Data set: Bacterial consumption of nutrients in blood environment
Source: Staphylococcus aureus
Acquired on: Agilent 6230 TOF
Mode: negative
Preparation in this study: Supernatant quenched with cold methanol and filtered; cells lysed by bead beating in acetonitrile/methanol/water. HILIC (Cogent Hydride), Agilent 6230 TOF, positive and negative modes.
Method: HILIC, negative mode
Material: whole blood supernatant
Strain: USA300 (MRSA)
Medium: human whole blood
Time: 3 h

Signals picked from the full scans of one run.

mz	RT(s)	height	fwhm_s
130.994	74	1.7e4	12
389.063	74	1.7e4	6
98.966	74	9.6e3	12
276.069	74	7.6e3	4
489.190	74	7.1e3	6
619.036	75	2.9e4	9
145.922	75	1.9e4	5
427.016	75	1.9e4	6
232.043	75	1.6e4	7
124.949	75	1.6e4	4
459.200	75	1.4e4	5
115.919	75	1.3e4	13
290.048	75	1.1e4	6
656.995	75	8.8e3	7
630.140	76	3.3e4	5
421.003	76	3.2e4	9
72.992	76	2.4e4	17
288.040	76	1.5e4	5
608.161	76	1.4e4	7
345.963	76	1.2e4	7
1054.010	76	9.0e3	7
646.257	77	3.8e4	4
1107.049	77	2.1e4	7
264.943	77	1.0e4	9
1010.028	77	9.9e3	10
169.021	78	3.2e4	10
369.068	78	2.8e4	9
476.156	78	1.3e4	6
331.142	78	9.6e3	5
540.097	78	6.9e3	6
657.187	78	6.7e3	5
199.968	79	3.7e4	10
350.086	79	2.8e4	4
362.066	79	2.4e4	17
152.015	79	2.1e4	12
225.888	79	2.1e4	10
75.008	79	1.9e4	15
439.136	79	1.5e4	10
213.888	79	1.3e4	8
473.169	79	1.3e4	7
479.155	79	1.1e4	4
210.043	79	8.1e3	10
733.287	79	6.2e3	4
183.038	80	3.6e4	16
313.075	80	3.4e4	8
390.176	80	3.0e4	9
326.079	80	3.0e4	6
232.050	80	2.3e4	5
464.299	80	1.0e4	4
336.077	80	8.7e3	4
327.069	81	3.8e4	5
432.143	81	3.6e4	4
144.029	81	3.5e4	7
163.056	81	3.0e4	10
375.138	81	2.5e4	11
271.068	81	2.5e4	7
246.060	81	2.5e4	5
132.029	81	2.2e4	10
387.138	81	2.2e4	4
408.134	81	2.1e4	7
116.033	81	2.1e4	11
582.313	81	2.0e4	6
451.130	81	2.0e4	5
112.039	81	1.9e4	15
207.960	81	1.8e4	3
306.080	81	1.7e4	9
262.084	81	1.6e4	4
209.958	81	1.5e4	5
521.191	81	1.4e4	5
300.070	81	1.2e4	8
426.150	81	8.6e3	7
489.205	81	8.5e3	9
453.129	81	7.1e3	9
288.876	82	3.0e4	7
290.873	82	2.9e4	7
419.142	82	2.5e4	8
568.298	82	2.4e4	3
220.791	82	2.4e4	6
394.118	82	2.0e4	7
553.293	82	1.9e4	7
201.966	82	1.6e4	11
420.135	82	1.5e4	8
465.161	82	1.4e4	5
286.057	82	1.1e4	7
282.079	82	1.0e4	5
588.367	82	9.8e3	7
226.788	82	8.4e3	5
464.166	82	7.5e3	5
130.047	83	3.8e4	13
290.096	83	3.3e4	5
204.088	83	3.1e4	9
184.019	83	3.0e4	5
285.068	83	2.2e4	6
259.018	83	2.0e4	11
959.979	83	1.7e4	48
197.030	83	1.7e4	19
227.885	83	1.5e4	12
554.287	83	1.5e4	4
491.221	83	1.5e4	5
488.192	83	1.3e4	5
298.058	83	1.1e4	7
254.077	84	3.2e4	10
198.806	84	2.9e4	8
212.012	84	2.5e4	5
447.198	84	2.1e4	5
196.809	84	1.8e4	8
108.900	84	1.6e4	23
203.797	84	1.3e4	7
540.272	84	1.3e4	5
255.073	84	1.2e4	9
459.159	84	1.2e4	4
229.106	84	1.2e4	12
80.211	84	1.0e4	8
423.144	84	9.6e3	4
151.872	84	9.1e3	11
209.807	85	3.4e4	16
334.114	85	2.7e4	6
207.812	85	2.4e4	17
273.047	85	2.1e4	5
164.834	85	2.1e4	12
175.837	85	2.0e4	5
157.861	85	1.9e4	15
571.495	85	1.3e4	8
156.865	85	1.2e4	7
110.898	85	1.2e4	20
96.921	85	1.2e4	10
735.452	85	9.1e3	6
244.062	86	1.5e4	9
386.119	86	1.0e4	5
588.198	86	9.4e3	5
130.955	87	1.7e4	31
211.804	87	1.6e4	17
378.920	87	9.4e3	21
214.782	88	2.1e4	5
216.779	88	1.7e4	5
248.070	89	1.4e4	6
199.968	90	2.7e4	8
367.995	90	1.8e4	8
84.975	90	1.7e4	35
494.115	90	1.6e4	8
318.046	90	1.6e4	5
343.065	90	1.4e4	17
263.899	90	1.1e4	5
144.030	91	3.8e4	7
333.068	91	3.6e4	6
198.031	91	3.1e4	4
281.018	91	3.1e4	18
366.108	91	2.7e4	13
370.081	91	2.6e4	18
345.087	91	2.5e4	5
371.088	91	2.0e4	6
271.067	91	2.0e4	4
151.027	91	1.0e4	9
92.007	91	9.0e3	18
275.083	92	3.7e4	5
180.835	92	3.5e4	11
111.007	92	2.6e4	6
360.058	92	2.1e4	12
371.157	92	2.1e4	4
552.986	92	1.9e4	6
375.112	92	1.9e4	8
324.088	92	1.6e4	7
147.035	92	1.4e4	5
390.098	92	1.2e4	5
394.111	92	1.2e4	8
303.999	92	1.2e4	5
449.177	92	1.1e4	11
352.086	92	9.9e3	10
224.024	93	2.8e4	10
454.131	93	2.8e4	6
261.032	93	2.3e4	5
286.982	93	2.3e4	13
468.141	93	2.1e4	4
597.182	93	2.1e4	4
213.005	93	1.9e4	9
222.789	93	1.9e4	9
385.071	93	1.8e4	9
682.335	93	1.6e4	9
238.987	93	1.5e4	13
652.360	93	1.5e4	7
240.024	93	1.5e4	7
241.004	93	1.3e4	12
389.090	93	1.1e4	11
220.790	93	9.1e3	6
499.280	93	8.7e3	7
1053.873	94	3.3e4	13
254.982	94	3.3e4	13
237.983	94	3.3e4	47
571.255	94	2.7e4	7
447.197	94	2.2e4	8
585.267	94	2.2e4	5
387.078	94	1.9e4	4
525.161	94	1.9e4	4
418.127	94	1.4e4	9
289.998	94	1.4e4	7
602.892	94	1.3e4	8
384.074	94	1.3e4	6
498.910	94	8.3e3	11
154.925	95	2.6e4	9
638.344	95	2.0e4	11
700.869	95	1.9e4	9
434.866	95	1.0e4	4
125.998	95	1.0e4	7
239.049	95	9.5e3	11
156.922	95	9.4e3	7
716.844	95	8.8e3	5
336.888	95	7.9e3	4
820.830	95	7.4e3	5
154.871	95	7.2e3	7
532.840	96	1.7e4	5
510.858	96	1.6e4	5
798.848	96	1.1e4	7
314.905	97	2.3e4	7
630.816	97	2.0e4	5
596.885	97	1.4e4	14
417.080	97	1.2e4	5
625.330	97	1.0e4	11
572.991	97	9.3e3	4
354.093	97	7.9e3	7
521.227	98	3.4e4	8
453.035	98	2.8e4	10
678.888	98	2.5e4	17
349.056	98	1.4e4	5
161.967	98	1.4e4	8
557.136	98	1.2e4	8
455.097	98	1.2e4	9
449.170	98	1.0e4	6
137.971	98	1.0e4	9
473.227	98	7.8e3	8
482.933	99	3.2e4	17
356.064	99	2.1e4	8
351.069	99	1.2e4	10
170.987	99	1.2e4	7
316.036	99	1.1e4	7
249.969	99	1.1e4	9
284.044	99	9.3e3	16
291.038	100	3.8e4	10
514.279	100	3.4e4	5
1057.894	100	3.4e4	135
263.998	100	3.2e4	8
346.081	100	2.9e4	6
369.071	100	2.8e4	13
597.290	100	2.4e4	14
236.983	100	2.4e4	6
287.050	100	2.2e4	12
463.197	100	2.0e4	4
619.285	100	1.9e4	7
311.053	100	1.7e4	7
1017.971	100	1.6e4	12
1045.991	100	1.5e4	6
456.112	100	1.3e4	12
405.084	100	1.0e4	10
79.957	100	9.6e3	4
629.023	100	9.3e3	4
332.065	100	7.6e3	4
439.016	101	3.3e4	11
549.091	101	3.1e4	9
641.075	101	2.4e4	5
484.101	101	2.4e4	10
500.971	101	1.7e4	5
549.237	101	1.5e4	10
787.319	101	1.4e4	4
474.112	101	1.4e4	11
455.009	101	1.3e4	6
686.178	101	1.1e4	6
523.091	101	1.0e4	4
233.947	101	9.1e3	8
421.114	101	7.6e3	6
142.927	102	3.1e4	6
719.204	102	2.6e4	9
146.922	102	2.3e4	6
839.161	102	1.9e4	9
116.926	102	1.4e4	4
721.012	102	1.4e4	5
146.953	102	1.2e4	4
359.111	104	3.5e4	8
333.060	104	3.4e4	13
650.960	104	3.2e4	9
642.298	104	2.9e4	4
387.076	104	2.8e4	15
656.314	104	2.2e4	7
481.075	104	1.9e4	7
375.106	104	1.6e4	9
638.336	104	1.3e4	6
748.940	104	1.2e4	5
670.318	104	1.1e4	8
588.247	104	9.8e3	10
610.313	105	3.5e4	12
375.020	105	3.0e4	9
624.327	105	2.6e4	17
407.118	105	2.2e4	8
368.097	105	2.2e4	12
279.027	105	2.0e4	9
302.017	105	1.7e4	5
447.197	105	1.7e4	11
290.086	105	1.6e4	15
440.143	105	1.6e4	13
323.059	105	1.5e4	6
611.308	105	1.5e4	10
496.178	105	1.4e4	19
553.281	105	1.3e4	7
449.185	105	1.3e4	7
299.040	105	1.2e4	5
616.278	105	1.2e4	12
360.074	105	1.2e4	8
390.091	105	1.2e4	9
290.004	105	1.1e4	10
739.384	105	1.0e4	12
473.220	105	9.5e3	4
596.294	106	2.7e4	8
466.179	106	2.2e4	15
382.099	106	2.2e4	19
428.094	106	2.0e4	9
140.993	106	1.7e4	8
254.046	106	1.7e4	6
516.207	106	1.4e4	6
474.120	106	1.3e4	9
458.115	106	1.2e4	12
171.058	106	1.2e4	7
544.247	106	1.0e4	15
530.238	106	9.3e3	6
300.046	106	8.2e3	9
774.330	107	3.3e4	11
321.026	107	3.2e4	7
261.034	107	3.2e4	7
668.351	107	3.2e4	13
171.004	107	2.2e4	11
244.989	107	2.1e4	5
581.987	107	1.9e4	6
230.996	107	1.8e4	14
398.109	107	1.7e4	30
376.091	107	1.7e4	9
158.950	107	1.7e4	8
130.954	107	1.6e4	4
158.987	107	1.6e4	21
317.058	107	1.5e4	6
80.916	107	1.4e4	8
175.024	107	1.4e4	8
78.918	107	1.3e4	7
160.970	107	1.2e4	9
670.308	107	1.2e4	13
628.296	107	1.1e4	6
518.222	107	1.1e4	8
137.965	107	1.1e4	132
388.066	108	3.7e4	22
238.919	108	3.2e4	8
495.298	108	3.2e4	8
471.133	108	3.1e4	9
267.055	108	3.0e4	10
173.983	108	2.9e4	4
265.144	108	2.8e4	9
485.144	108	2.8e4	6
223.040	108	2.3e4	11
549.242	108	2.2e4	20
159.021	108	2.1e4	5
221.951	108	2.0e4	5
174.948	108	1.9e4	5
454.118	108	1.8e4	9
129.019	108	1.8e4	11
103.002	108	1.7e4	8
457.116	108	1.7e4	12
475.108	108	1.7e4	10
602.249	108	1.7e4	16
681.346	108	1.7e4	12
245.040	108	1.7e4	8
664.262	108	1.6e4	8
309.162	108	1.6e4	10
483.205	108	1.5e4	7
147.026	108	1.5e4	9
221.033	108	1.4e4	5
455.112	108	1.4e4	10
353.207	108	1.4e4	8
88.987	108	1.4e4	6
298.888	108	1.3e4	6
531.242	108	1.3e4	7
695.360	108	1.3e4	10
248.047	108	1.3e4	5
445.181	108	1.2e4	15
711.361	108	1.2e4	7
486.136	108	1.2e4	7
457.181	108	1.2e4	18
283.132	108	1.1e4	19
292.077	109	3.8e4	6
393.075	109	3.3e4	4
328.068	109	2.8e4	10
771.500	109	2.5e4	33
700.173	109	2.3e4	15
456.104	109	2.2e4	12
336.890	109	2.2e4	7
283.037	109	2.2e4	11
316.893	109	1.6e4	8
667.330	109	1.5e4	10
146.958	109	1.4e4	7
479.022	109	1.4e4	6
598.286	109	1.1e4	15
697.343	109	1.1e4	5
323.162	109	1.1e4	9
741.364	109	1.0e4	4
725.369	109	1.0e4	11
295.128	109	9.6e3	4
